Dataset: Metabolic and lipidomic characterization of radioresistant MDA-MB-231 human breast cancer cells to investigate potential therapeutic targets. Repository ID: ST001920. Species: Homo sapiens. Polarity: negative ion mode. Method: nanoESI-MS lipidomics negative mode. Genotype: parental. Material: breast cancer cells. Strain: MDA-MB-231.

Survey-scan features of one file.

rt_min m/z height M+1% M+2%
1.57 590.1 2.4e3 - -
1.57 580.5 2.0e3 - -
1.57 808.0 1.9e3 - -
1.57 614.1 1.8e3 - -
1.57 578.0 1.8e3 - -
1.57 618.3 1.7e3 60 -
1.57 630.1 1.7e3 - -
1.57 552.2 1.7e3 - -
1.57 863.8 1.6e3 - -
1.57 578.8 1.6e3 - -
1.57 508.7 1.6e3 - -
1.57 579.9 1.6e3 - -
1.57 550.4 1.6e3 - -
1.57 534.1 1.4e3 - -
1.57 636.7 1.3e3 - -
1.57 621.3 1.3e3 - -
1.57 623.5 1.2e3 - -
1.57 622.2 1.2e3 - -
1.57 624.1 1.2e3 - -
1.57 577.0 1.2e3 - -
1.57 622.0 1.2e3 - -
1.57 600.8 1.2e3 - -
1.57 635.7 1.1e3 - -
1.57 626.0 1.1e3 60 -
1.57 639.5 1.1e3 - -
1.57 641.2 1.1e3 - -
1.57 553.3 1.1e3 - -
1.57 637.9 1.1e3 - -
1.57 718.6 1.1e3 - -
1.57 482.9 1.1e3 - -
1.57 601.4 1.0e3 - -
1.57 604.6 1.0e3 - -
1.57 1079.7 1.0e3 - -
1.57 622.8 9.9e2 - -
1.57 623.8 9.9e2 - -
1.57 818.5 9.9e2 - -
1.57 640.6 9.5e2 - -
1.57 654.5 9.0e2 - -
1.57 1063.5 8.9e2 103 -
1.57 783.3 8.8e2 - -
1.57 540.9 8.8e2 - -
1.57 624.8 8.7e2 - -
1.57 757.1 8.1e2 - -
1.57 523.3 8.1e2 - -
1.57 644.9 8.0e2 - -
1.57 656.5 7.9e2 - -
1.57 1066.2 7.8e2 - -
1.57 616.2 4.1e3 47 -
1.57 606.7 3.6e3 - -
1.57 615.9 3.6e3 54 -
1.57 596.1 3.1e3 56 -
1.57 582.3 3.0e3 - -
1.57 612.6 2.6e3 - -
1.57 559.8 2.5e3 - -
1.57 534.4 2.4e3 - -
1.57 558.1 2.3e3 - -
1.57 592.1 2.3e3 49 -
1.57 557.8 2.3e3 - -
1.57 510.8 2.2e3 - -
1.57 747.5 2.2e3 41 -
1.57 538.6 2.1e3 48 -
1.57 631.9 2.0e3 - -
1.57 633.1 1.8e3 - -
1.57 508.4 1.6e3 - -
1.57 639.9 1.6e3 - -
1.57 580.8 1.6e3 - -
1.57 577.2 1.5e3 - -
1.57 1036.8 1.4e3 - -
1.57 576.7 1.4e3 - -
1.57 818.3 1.4e3 - -
1.57 597.6 1.3e3 - -
1.57 776.6 1.2e3 67 -
1.57 1060.5 1.2e3 72 -
1.57 554.5 1.2e3 - -
1.57 569.5 1.1e3 - -
1.57 719.6 1.1e3 - -
1.57 829.9 1.0e3 - -
1.57 883.3 1.0e3 - -
1.57 639.2 1.0e3 - -
1.57 1069.9 1.0e3 - -
1.57 638.3 9.8e2 - -
1.57 747.7 9.5e2 - -
1.57 624.3 9.5e2 - -
1.57 816.4 8.8e2 - -
1.57 571.1 8.5e2 - -
1.57 666.2 8.4e2 - -
1.57 758.1 4.2e3 59 -
1.57 582.6 4.2e3 51 -
1.57 758.4 4.2e3 - -
1.57 785.2 4.1e3 - -
1.57 612.2 4.1e3 - -
1.57 885.7 4.0e3 61 -
1.57 784.0 4.0e3 - -
1.57 568.1 3.9e3 - -
1.57 809.5 3.8e3 69 -
1.57 537.8 3.7e3 - -
1.57 607.1 3.6e3 - -
1.57 831.7 3.6e3 72 -
1.57 509.1 3.6e3 - -
1.57 806.6 3.5e3 67 -
1.57 557.1 3.5e3 - -
1.57 1037.9 3.5e3 39 -
1.57 757.8 3.5e3 71 -
1.57 783.5 3.4e3 - -
1.57 609.6 3.3e3 - -
1.57 539.2 3.2e3 - -
1.57 835.4 3.2e3 45 -
1.57 607.7 3.2e3 - -
1.57 1066.7 3.2e3 64 -
1.57 1039.2 3.2e3 23 -
1.57 632.4 3.1e3 - -
1.57 511.3 3.0e3 - -
1.57 578.2 3.0e3 - -
1.57 833.5 3.0e3 41 -
1.57 832.1 3.0e3 81 -
1.57 631.3 2.8e3 - -
1.57 581.9 2.8e3 - -
1.57 863.6 2.8e3 72 -
1.57 556.5 2.8e3 - -
1.57 593.4 2.7e3 - -
1.57 888.7 2.6e3 71 -
1.57 581.3 2.6e3 - -
1.57 634.2 2.5e3 46 -
1.57 591.0 2.5e3 - -
1.57 834.2 2.5e3 76 -
1.57 831.4 2.5e3 77 -
1.57 834.5 2.5e3 - -
1.57 1040.1 2.5e3 97 -
1.57 510.2 2.5e3 - -
1.57 1068.6 2.4e3 73 -
1.57 589.2 2.4e3 - -
1.57 557.4 2.3e3 - -
1.57 1064.8 2.3e3 102 -
1.57 805.9 2.2e3 - -
1.57 831.0 2.2e3 - -
1.57 1037.6 2.2e3 61 -
1.57 613.8 2.2e3 - -
1.57 1043.7 2.2e3 64 -
1.57 1042.0 2.2e3 49 -
1.57 540.2 2.1e3 46 -
1.57 758.7 2.0e3 - -
1.57 836.8 2.0e3 - -
1.57 806.3 2.0e3 - -
1.57 533.5 2.0e3 - -
1.57 1068.3 2.0e3 88 -
1.57 1040.9 2.0e3 40 -
1.57 1065.5 2.0e3 51 -
1.57 1038.2 2.0e3 - -
1.57 533.2 1.9e3 - -
1.57 590.6 1.9e3 - -
1.57 1062.8 1.9e3 - -
1.57 598.2 1.9e3 62 -
1.57 1086.1 1.8e3 63 -
1.57 1036.4 1.8e3 95 -
1.57 1014.5 1.8e3 - -
1.57 1043.0 1.8e3 68 -
1.57 1060.1 1.7e3 52 -
1.57 615.0 1.7e3 - -
1.57 1082.9 1.7e3 - -
1.57 1042.7 1.7e3 57 -
1.57 1040.6 1.7e3 47 -
1.57 549.2 1.7e3 - -
1.57 522.9 1.7e3 - -
1.57 589.8 1.6e3 - -
1.57 618.0 1.6e3 65 -
1.57 1064.3 1.6e3 - -
1.57 641.0 1.6e3 - -
1.57 648.2 1.5e3 - -
1.57 616.7 1.4e3 - -
1.57 647.1 1.4e3 - -
1.57 773.7 1.4e3 72 -
1.57 830.7 1.4e3 - -
1.57 913.6 1.4e3 - -
1.57 791.4 1.4e3 - -
1.57 1086.4 1.4e3 85 -
1.57 1060.9 1.4e3 - -
1.57 642.0 1.4e3 - -
1.57 605.3 1.4e3 - -
1.57 511.7 1.3e3 - -
1.57 601.1 1.3e3 - -
1.57 633.8 1.3e3 - -
1.57 1111.3 1.3e3 - -
1.57 819.4 1.3e3 38 -
1.57 638.6 1.3e3 - -
1.57 766.6 1.2e3 - -
1.57 1085.3 1.2e3 - -
1.57 813.4 1.2e3 - -
1.57 773.0 1.2e3 - -
1.57 548.9 1.2e3 - -
1.57 649.1 1.2e3 - -
1.57 870.3 1.2e3 51 -
1.57 573.1 1.1e3 - -
1.57 650.3 1.1e3 - -
1.57 821.5 1.1e3 - -
1.57 1012.8 1.1e3 - -
1.57 1058.5 1.1e3 - -
1.57 482.2 1.1e3 - -
1.57 1058.9 1.1e3 - -
1.57 524.3 1.1e3 - -
1.57 629.2 1.1e3 - -
